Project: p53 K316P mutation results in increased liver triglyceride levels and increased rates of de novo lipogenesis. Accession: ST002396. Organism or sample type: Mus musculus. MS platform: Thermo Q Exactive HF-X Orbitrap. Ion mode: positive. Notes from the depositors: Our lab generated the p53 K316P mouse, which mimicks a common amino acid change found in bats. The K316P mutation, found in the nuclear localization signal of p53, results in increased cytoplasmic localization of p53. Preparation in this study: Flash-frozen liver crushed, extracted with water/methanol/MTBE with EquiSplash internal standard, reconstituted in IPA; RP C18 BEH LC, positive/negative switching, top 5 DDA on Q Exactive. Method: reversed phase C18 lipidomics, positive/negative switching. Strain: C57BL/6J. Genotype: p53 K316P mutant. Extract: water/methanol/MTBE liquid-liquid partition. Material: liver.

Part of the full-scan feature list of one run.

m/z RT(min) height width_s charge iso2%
646.612 12.60 2.4e7 5 1 -
214.172 12.60 1.3e7 7 1 -
239.180 12.60 8.9e6 7 1 -
663.454 12.60 8.8e6 11 1 13
211.148 12.60 6.8e6 7 - -
800.678 12.60 4.9e6 5 - -
226.172 12.60 4.4e6 7 - -
860.736 12.60 3.7e6 15 - -
878.739 12.60 2.8e6 11 - -
884.710 12.60 2.6e6 5 - -
524.458 12.60 2.1e6 8 - -
365.106 12.60 2.0e6 42 - -
563.504 12.60 1.6e6 11 - -
641.513 12.60 1.4e6 19 - -
393.309 12.60 1.3e6 7 - -
212.156 12.60 1.2e6 5 - -
575.284 12.60 1.2e6 12 - -
605.479 12.60 9.6e5 10 - -
696.614 12.62 2.7e7 7 1 13
624.629 12.62 1.3e7 5 1 -
851.699 12.62 1.3e7 7 1 -
722.630 12.62 1.2e7 12 - -
423.347 12.62 1.1e7 7 1 -
690.638 12.62 9.4e6 7 1 -
843.704 12.62 6.8e6 8 1 -
804.683 12.62 4.5e6 5 1 -
716.654 12.62 3.3e6 8 - -
676.660 12.62 2.6e6 8 - -
805.634 12.62 2.6e6 5 - -
607.623 12.62 2.4e6 5 - -
548.476 12.62 2.1e6 19 - -
746.665 12.62 1.9e6 7 - -
537.488 12.62 1.4e6 22 - -
587.468 12.62 1.3e6 18 - -
327.253 12.62 1.2e6 5 - -
477.394 12.62 1.2e6 14 - -
487.231 12.62 1.0e6 7 - -
429.319 12.62 8.9e5 7 - -
701.570 12.65 1.3e7 7 1 11
668.656 12.65 9.0e6 10 1 12
397.332 12.65 8.5e6 7 1 -
727.586 12.65 5.8e6 11 1 14
675.554 12.65 4.9e6 7 1 -
748.645 12.65 2.9e6 12 1 -
644.635 12.65 2.4e6 10 - -
774.662 12.65 2.2e6 11 - -
706.671 12.65 1.9e6 8 - -
753.601 12.65 1.8e6 11 - -
941.721 12.65 1.6e6 15 - -
1107.788 12.65 1.2e6 33 - -
811.715 12.65 7.6e5 5 - -
967.739 12.65 7.2e5 14 - -
869.722 12.67 2.9e7 7 1 -
855.745 12.67 1.6e7 8 1 -
881.760 12.67 1.1e7 21 1 -
912.766 12.67 1.0e7 11 1 -
886.751 12.67 9.9e6 15 1 -
917.722 12.67 8.2e6 8 1 -
911.710 12.67 6.4e6 19 1 -
885.694 12.67 4.6e6 7 1 -
813.688 12.67 4.6e6 14 - -
898.751 12.67 2.6e6 10 - -
652.660 12.67 2.3e6 5 - -
933.694 12.67 2.1e6 11 1 -
1183.070 12.67 1.2e6 8 - -
743.562 12.67 1.2e6 7 - -
589.519 12.67 9.3e5 7 - -
339.346 12.67 9.0e5 19 - -
636.630 12.69 2.7e7 5 1 -
264.269 12.69 2.2e7 5 1 -
600.609 12.69 1.9e7 5 1 -
921.752 12.69 1.2e7 23 1 -
699.591 12.69 9.6e6 7 1 -
674.582 12.69 9.4e6 11 1 -
891.707 12.69 9.3e6 8 1 -
1294.235 12.69 9.0e6 5 1 -
613.483 12.69 6.4e6 7 1 -
723.633 12.69 5.7e6 11 - -
395.353 12.69 5.6e6 7 - -
841.689 12.69 4.5e6 8 1 -
588.609 12.69 4.0e6 5 - -
836.734 12.69 3.4e6 14 1 -
904.757 12.69 3.0e6 21 - -
642.638 12.69 3.0e6 8 - -
937.724 12.69 2.8e6 8 1 -
907.680 12.69 2.5e6 7 1 -
964.739 12.69 1.8e6 15 1 -
563.467 12.69 1.7e6 15 - -
425.363 12.69 1.3e6 12 - -
591.534 12.69 1.2e6 10 - -
652.539 12.69 1.1e6 15 - -
367.321 12.69 1.1e6 5 - -
631.494 12.69 1.1e6 7 - -
663.337 12.69 9.4e5 11 - -
639.498 12.69 8.6e5 14 - -
607.567 12.72 2.4e7 8 1 10
620.708 12.72 1.8e7 7 1 -
647.560 12.72 1.4e7 10 1 -
867.706 12.72 7.1e6 23 - -
694.635 12.72 5.4e6 7 1 -
